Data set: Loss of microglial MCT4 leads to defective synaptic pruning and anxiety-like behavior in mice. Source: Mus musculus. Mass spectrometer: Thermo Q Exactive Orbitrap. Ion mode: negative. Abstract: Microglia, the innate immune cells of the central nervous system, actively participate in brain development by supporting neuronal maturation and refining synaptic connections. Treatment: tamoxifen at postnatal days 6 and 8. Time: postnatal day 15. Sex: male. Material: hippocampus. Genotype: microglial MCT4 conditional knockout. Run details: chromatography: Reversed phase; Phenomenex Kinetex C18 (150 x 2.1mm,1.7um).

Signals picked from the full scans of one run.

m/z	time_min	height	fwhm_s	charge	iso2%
196.894	1.03	6.0e3	32	-	-
112.003	1.03	4.4e3	3	-	-
196.935	1.03	4.4e3	8	-	-
109.003	1.03	4.3e3	4	-	-
96.975	1.04	1.4e4	38	-	-
94.028	1.04	8.3e3	52	-	-
121.051	1.04	6.2e3	31	-	-
131.035	1.04	5.8e3	9	-	-
248.909	1.04	4.0e3	5	-	-
86.023	1.05	9.6e4	54	-	-
98.034	1.05	1.6e4	46	-	-
98.970	1.05	1.2e4	35	-	-
138.030	1.05	8.7e3	33	-	-
163.061	1.05	7.4e3	35	-	-
178.061	1.05	6.1e3	48	-	-
100.932	1.05	5.3e3	22	-	-
192.948	1.05	4.9e3	36	-	-
98.954	1.05	4.6e3	7	-	-
106.917	1.05	3.5e3	6	-	-
130.094	1.05	3.0e3	4	-	-
112.998	1.06	6.1e3	20	-	-
96.055	1.06	5.2e3	25	-	-
164.056	1.06	3.6e3	4	-	-
148.050	1.07	1.9e4	38	-	-
190.930	1.07	4.6e3	30	-	-
116.932	1.07	4.5e3	5	-	-
202.996	1.07	4.0e3	21	-	-
92.032	1.07	3.8e3	4	-	-
151.039	1.07	3.5e3	4	-	-
365.135	1.07	2.7e4	7	1	-
174.946	1.07	2.5e4	37	-	-
226.927	1.07	1.2e4	35	-	-
202.003	1.07	7.4e3	35	-	-
133.039	1.07	6.8e3	49	-	-
137.890	1.07	5.9e3	29	-	-
222.914	1.07	5.4e3	28	-	-
126.055	1.07	5.2e3	50	-	-
169.086	1.07	4.5e3	33	-	-
218.982	1.07	3.9e3	7	-	-
151.050	1.08	6.4e3	49	-	-
260.902	1.08	4.2e3	8	-	-
162.066	1.09	5.9e3	27	-	-
220.914	1.09	4.6e3	5	-	-
215.009	1.10	5.3e3	10	-	-
233.867	1.10	3.9e3	8	-	-
162.980	1.10	3.3e3	4	-	-
360.976	1.11	5.5e3	8	-	-
99.027	1.11	5.0e3	42	-	-
229.998	1.12	9.9e3	18	-	-
318.929	1.12	5.8e3	4	-	-
118.941	1.12	5.7e3	39	-	-
202.977	1.12	4.7e3	10	-	-
128.045	1.12	4.6e3	31	-	-
218.998	1.12	4.6e3	7	-	-
193.072	1.12	4.5e3	8	-	-
258.899	1.12	4.0e3	3	-	-
100.998	1.13	6.6e4	2	-	-
99.990	1.13	8.8e3	4	-	-
238.870	1.13	4.1e3	5	-	-
171.019	1.13	3.8e3	11	-	-
143.045	1.14	1.0e4	41	-	-
164.963	1.14	3.7e3	8	-	-
173.056	1.14	3.5e3	12	-	-
82.016	1.14	3.4e3	5	-	-
92.024	1.14	7.5e4	41	-	-
136.050	1.14	3.5e4	40	-	-
96.976	1.14	2.3e4	47	-	-
103.002	1.14	1.5e4	39	-	-
240.943	1.14	1.3e4	28	-	-
107.035	1.14	1.1e4	31	-	-
115.013	1.14	1.0e4	40	-	-
141.029	1.14	9.5e3	39	-	-
84.019	1.14	8.6e3	50	-	-
127.013	1.14	6.7e3	38	-	-
98.043	1.14	5.8e3	35	-	-
67.029	1.14	5.3e3	31	-	-
146.035	1.14	5.2e3	31	-	-
109.003	1.14	5.1e3	26	-	-
299.098	1.14	5.0e3	4	-	-
94.040	1.14	4.1e3	6	-	-
93.000	1.14	4.0e3	8	-	-
148.956	1.14	3.4e3	4	-	-
156.942	1.15	1.8e4	42	-	-
94.003	1.15	6.9e3	29	-	-
180.066	1.15	4.9e3	9	-	-
136.890	1.18	4.0e4	35	-	-
76.968	1.18	3.9e4	48	-	-
121.039	1.18	3.3e4	19	-	-
132.922	1.18	1.6e4	42	-	-
172.885	1.18	1.5e4	42	-	-
135.893	1.18	1.5e4	32	-	-
157.061	1.18	8.0e3	60	-	-
308.045	1.18	3.8e3	3	-	-
137.034	1.19	1.8e4	43	-	-
158.938	1.19	1.3e4	51	-	-
132.899	1.19	7.8e3	36	-	-
118.925	1.20	3.4e4	45	-	-
84.021	1.20	4.8e3	45	-	-
101.034	1.20	2.3e4	53	-	-
155.045	1.20	1.1e4	52	-	-
240.870	1.20	6.3e3	35	-	-
363.034	1.20	5.4e3	31	-	-
244.982	1.20	5.3e3	3	-	-
116.078	1.20	4.1e3	7	-	-
285.083	1.20	4.0e3	7	-	-
196.928	1.20	3.4e3	4	-	-
154.946	1.21	2.5e4	47	-	-
96.008	1.21	2.2e4	41	-	-
147.044	1.21	1.5e4	9	-	-
112.039	1.21	1.1e4	58	-	-
192.910	1.21	8.3e3	27	-	-
116.923	1.21	6.4e3	42	-	-
204.063	1.21	5.9e3	6	-	-
137.046	1.21	5.1e3	3	-	-
108.055	1.21	5.1e3	13	-	-
238.039	1.21	4.5e3	4	-	-
183.909	1.21	3.9e3	8	-	-
276.955	1.21	3.8e3	15	-	-
234.872	1.21	3.7e3	9	-	-
108.044	1.21	3.6e3	8	-	-
247.934	1.21	3.3e3	11	-	-
195.905	1.22	2.3e4	34	-	-
232.058	1.22	7.4e3	11	-	-
196.935	1.22	4.3e3	8	-	-
112.003	1.22	4.3e3	19	-	-
116.024	1.22	4.0e3	9	-	-
167.019	1.22	3.9e3	5	-	-
100.998	1.23	6.6e4	3	-	-
84.008	1.23	4.1e4	52	-	-
99.990	1.23	1.2e4	4	-	-
93.008	1.23	1.2e4	43	-	-
152.045	1.23	1.2e4	36	-	-
199.133	1.23	4.2e3	7	-	-
111.044	1.23	3.3e3	10	-	-
73.015	1.24	8.7e3	47	-	-
238.869	1.24	5.1e3	16	-	-
190.967	1.25	4.5e3	7	-	-
113.034	1.26	5.7e4	52	-	-
111.055	1.26	8.1e3	28	-	-
198.953	1.26	7.7e3	40	-	-
155.902	1.26	5.6e3	24	-	-
218.982	1.26	5.3e3	6	-	-
156.004	1.26	4.8e3	16	-	-
153.066	1.26	4.2e3	10	-	-
170.056	1.26	4.0e3	4	-	-
93.027	1.26	3.4e3	7	-	-
134.895	1.26	3.2e3	3	-	-
100.002	1.27	1.8e4	58	-	-
161.893	1.27	1.6e4	44	-	-
99.924	1.27	1.0e4	49	-	-
173.956	1.27	9.4e3	48	-	-
76.002	1.27	6.6e3	50	-	-
126.018	1.27	5.9e3	47	-	-
99.055	1.27	4.6e3	16	-	-
87.027	1.27	3.6e3	8	-	-
130.058	1.27	3.5e3	6	-	-
135.030	1.28	1.3e4	8	-	-
114.029	1.28	4.5e3	6	-	-
116.053	1.29	5.3e3	41	-	-
116.924	1.29	5.1e3	4	-	-
288.947	1.29	3.6e3	6	-	-
131.035	1.30	4.4e3	20	-	-
98.954	1.30	4.1e3	18	-	-
116.920	1.30	3.8e3	5	-	-
81.044	1.31	7.6e3	51	-	-
288.898	1.32	4.7e3	28	-	-
142.995	1.32	3.9e3	14	-	-
164.963	1.32	3.2e3	3	-	-
169.908	1.33	3.1e4	42	-	-
73.039	1.33	9.6e3	48	-	-
148.917	1.33	4.0e3	10	-	-
144.110	1.33	3.8e3	7	-	-
217.012	1.33	3.6e3	7	-	-
167.019	1.33	3.4e3	3	-	-
161.045	1.33	2.9e3	5	-	-
295.889	1.33	2.8e3	4	-	-
76.986	1.33	8.5e3	27	-	-
83.026	1.33	4.5e3	6	-	-
246.962	1.33	3.4e3	4	-	-
166.983	1.34	9.2e3	50	-	-
238.912	1.34	3.9e3	7	-	-
212.937	1.34	3.2e3	5	-	-
256.995	1.34	3.0e3	4	-	-
108.055	1.35	4.0e3	5	-	-
216.991	1.35	3.3e3	8	-	-
193.072	1.35	3.1e3	4	-	-
213.908	1.37	5.6e3	34	-	-
146.994	1.37	4.4e3	8	-	-
233.867	1.37	4.3e3	7	-	-
241.082	1.38	1.0e4	13	-	-
287.088	1.38	4.9e3	5	-	-
365.931	1.38	4.1e3	7	-	-
93.000	1.38	3.8e3	5	-	-
219.851	1.38	3.7e3	8	-	-
178.984	1.38	3.3e3	4	-	-
154.904	1.39	3.7e3	5	-	-
94.976	1.40	5.0e3	5	-	-
236.992	1.41	1.6e4	21	-	-
90.018	1.41	1.2e4	51	-	-
96.983	1.41	8.0e3	45	-	-
224.973	1.41	5.5e3	21	-	-
276.955	1.41	5.5e3	18	-	-
226.948	1.41	4.9e3	19	-	-
237.871	1.41	4.8e3	24	-	-
218.998	1.41	4.5e3	13	-	-
190.954	1.41	4.0e3	4	-	-
168.988	1.41	3.9e3	7	-	-
151.039	1.41	3.7e3	3	-	-
117.003	1.42	1.2e4	22	-	-
116.932	1.42	4.6e3	6	-	-
116.924	1.42	4.5e3	4	-	-
143.914	1.42	3.4e3	8	-	-
232.869	1.42	3.3e3	5	-	-
100.998	1.43	4.1e4	2	-	-
99.990	1.43	7.0e3	4	-	-
214.896	1.43	6.2e3	43	-	-
244.982	1.43	5.2e3	15	-	-
145.050	1.43	4.2e3	11	-	-
252.969	1.44	1.3e4	46	-	-
74.992	1.44	1.2e4	22	-	-
209.961	1.44	5.8e3	23	-	-
215.009	1.44	5.2e3	8	-	-
155.106	1.44	4.1e3	17	-	-
112.003	1.44	3.7e3	3	-	-
177.040	1.44	3.7e3	6	-	-
190.918	1.44	3.7e3	7	-	-
119.000	1.44	3.3e3	7	-	-
216.853	1.45	7.4e3	39	-	-
118.049	1.45	4.3e3	11	-	-
185.081	1.45	3.7e3	11	-	-
111.044	1.45	3.2e3	3	-	-
120.961	1.45	2.9e3	4	-	-
202.996	1.45	4.6e3	9	-	-
94.982	1.45	4.5e3	4	-	-
199.133	1.45	3.9e3	6	-	-
210.958	1.46	2.9e4	40	-	-
253.915	1.46	5.9e3	25	-	-
188.979	1.46	3.7e3	16	-	-
156.004	1.46	3.7e3	7	-	-
162.917	1.46	3.3e3	3	-	-
222.976	1.47	3.2e4	24	-	-
184.949	1.47	4.3e3	11	-	-
176.956	1.47	3.9e3	5	-	-
175.061	1.47	3.7e3	6	-	-
162.980	1.47	3.2e3	5	-	-
152.970	1.48	1.7e4	21	-	-
148.961	1.48	4.9e3	16	-	-
326.110	1.48	4.8e3	5	-	-
316.890	1.48	3.9e3	4	-	-
345.024	1.48	3.3e3	2	-	-
168.948	1.49	4.5e4	42	-	-
159.014	1.49	3.1e4	24	-	-
208.960	1.49	3.0e4	25	-	-
180.965	1.49	1.8e4	21	-	-
194.981	1.49	1.2e4	20	-	-
312.095	1.49	6.4e3	6	-	-
206.949	1.49	5.2e3	15	-	-
158.958	1.49	3.9e3	24	-	-
108.055	1.49	3.8e3	9	-	-
171.019	1.49	3.3e3	4	-	-
192.919	1.49	3.1e3	4	-	-
363.034	1.49	2.8e3	2	-	-
134.959	1.50	9.9e3	26	-	-
211.904	1.50	6.0e3	31	-	-
223.976	1.50	5.3e3	23	-	-
140.034	1.50	4.9e3	27	-	-
256.995	1.50	4.5e3	8	-	-
182.962	1.50	3.0e3	5	-	-
116.924	1.51	5.3e3	5	-	-
136.990	1.52	3.8e3	30	-	-
272.938	1.52	4.9e3	12	-	-
150.937	1.53	2.3e4	44	-	-
164.938	1.53	1.2e4	38	-	-
170.905	1.53	9.8e3	42	-	-
161.011	1.53	6.3e3	22	-	-
183.909	1.53	5.5e3	17	-	-
246.962	1.53	4.5e3	15	-	-
194.929	1.53	3.6e3	4	-	-
229.929	1.54	1.6e4	42	-	-
146.996	1.54	6.0e3	13	-	-
160.014	1.54	5.1e3	11	-	-
131.983	1.54	4.6e3	17	-	-
196.943	1.55	4.3e4	43	-	-
187.918	1.55	7.2e3	35	-	-
234.944	1.55	6.3e3	25	-	-
122.958	1.55	4.8e3	39	-	-
102.987	1.56	1.9e4	23	-	-
93.945	1.56	1.2e4	30	-	-
220.929	1.56	1.1e4	22	-	-
270.942	1.56	1.0e4	40	-	-
186.953	1.56	1.0e4	46	-	-
212.932	1.56	9.8e3	19	-	-
192.933	1.56	7.4e3	29	-	-
318.965	1.56	5.5e3	17	-	-
204.951	1.56	5.3e3	21	-	-
280.912	1.56	4.5e3	10	-	-
283.264	1.56	4.2e3	4	-	-
179.056	1.56	3.3e3	4	-	-
116.078	1.56	3.1e3	5	-	-
144.998	1.57	4.2e4	26	1	-
168.910	1.57	2.8e4	41	-	-
196.905	1.57	2.0e4	26	-	-
179.946	1.57	1.3e4	46	-	-
109.940	1.57	9.4e3	21	-	-
134.938	1.57	6.9e3	45	-	-
188.979	1.57	5.1e3	9	-	-
108.936	1.57	5.0e3	38	-	-
162.917	1.57	4.8e3	5	-	-
256.910	1.57	4.5e3	27	-	-
256.995	1.57	3.9e3	5	-	-
233.867	1.57	3.8e3	13	-	-
285.083	1.57	3.0e3	6	-	-
132.980	1.58	1.0e5	7	-	-
238.954	1.58	3.5e4	46	-	-
193.962	1.58	2.9e4	47	-	-
210.921	1.58	2.3e4	43	-	-
152.915	1.58	1.3e4	30	-	-
212.916	1.58	9.6e3	39	-	-
141.066	1.58	5.7e3	53	-	-
171.923	1.58	5.2e3	26	-	-
154.910	1.58	4.4e3	23	-	-
240.932	1.58	4.0e3	10	-	-
102.018	1.58	1.7e4	52	-	-
160.060	1.58	4.7e3	8	-	-
212.937	1.58	4.6e3	11	-	-
232.946	1.58	4.4e3	10	-	-
162.980	1.58	4.1e3	4	-	-
239.899	1.59	8.5e3	20	-	-
194.960	1.59	7.0e3	30	-	-
252.925	1.60	4.3e3	11	-	-
176.933	1.60	4.1e3	9	-	-
85.003	1.62	5.3e4	51	-	-
215.913	1.62	2.2e4	33	-	-
121.940	1.62	2.2e4	18	-	-
256.927	1.62	1.6e4	34	-	-
164.968	1.62	8.6e3	17	-	-
260.941	1.62	5.6e3	10	-	-
151.039	1.62	4.5e3	5	-	-
112.998	1.62	4.2e3	11	-	-
294.927	1.62	3.4e3	6	-	-
224.938	1.63	5.0e4	41	-	-
130.982	1.63	4.3e4	22	-	-
106.927	1.63	4.1e4	13	-	-
153.912	1.63	2.6e4	25	-	-
135.956	1.63	2.4e4	37	-	-
228.964	1.63	2.1e4	50	-	-
203.022	1.63	1.8e4	27	-	-
132.943	1.63	1.6e4	41	-	-
91.002	1.63	1.2e4	10	-	-
198.900	1.63	1.0e4	11	-	-
281.910	1.63	8.9e3	14	-	-
175.995	1.63	8.1e3	50	-	-
204.983	1.63	7.4e3	14	-	-
202.977	1.63	7.1e3	29	-	-
142.050	1.63	7.0e3	56	-	-
188.962	1.63	6.5e3	10	-	-
124.039	1.63	6.4e3	40	-	-
280.912	1.63	6.2e3	5	-	-
316.967	1.63	5.8e3	10	-	-
288.972	1.63	5.7e3	11	-	-
233.919	1.63	5.6e3	10	-	-
274.883	1.63	5.5e3	32	-	-
130.061	1.63	5.0e3	4	-	-
374.992	1.63	4.6e3	9	-	-
295.925	1.63	4.6e3	17	-	-
204.966	1.63	4.3e3	7	-	-
290.935	1.64	2.0e4	12	-	-
188.009	1.64	1.7e4	25	-	-
262.940	1.64	1.3e4	20	-	-
304.950	1.64	1.2e4	15	-	-
323.920	1.64	9.4e3	16	-	-
246.886	1.64	8.8e3	28	-	-
120.922	1.64	8.5e3	12	-	-
200.880	1.64	8.2e3	12	-	-
189.979	1.64	7.4e3	40	-	-
294.891	1.64	7.1e3	10	-	-
240.981	1.64	7.0e3	19	-	-
330.983	1.64	5.0e3	9	-	-
326.863	1.64	3.8e3	4	-	-
336.938	1.64	3.7e3	4	-	-
189.006	1.64	2.0e4	25	-	-
276.919	1.64	1.7e4	11	-	-
248.924	1.64	1.4e4	10	-	-
242.911	1.64	1.2e4	12	-	-
150.953	1.64	1.1e4	25	-	-
258.922	1.64	6.7e3	32	-	-
274.957	1.64	6.3e3	22	-	-
337.936	1.64	6.3e3	10	-	-
260.902	1.64	6.0e3	33	-	-
302.963	1.64	5.9e3	9	-	-
218.982	1.64	5.6e3	14	-	-
254.997	1.64	3.9e3	9	-	-
184.895	1.64	3.7e3	8	-	-
100.998	1.65	4.3e4	2	-	-
214.948	1.65	2.4e4	18	-	-
318.929	1.65	2.0e4	9	-	-
282.936	1.65	5.4e3	9	-	-
217.012	1.65	5.4e3	11	-	-
202.995	1.65	5.2e3	12	-	-
246.936	1.65	4.7e3	11	-	-
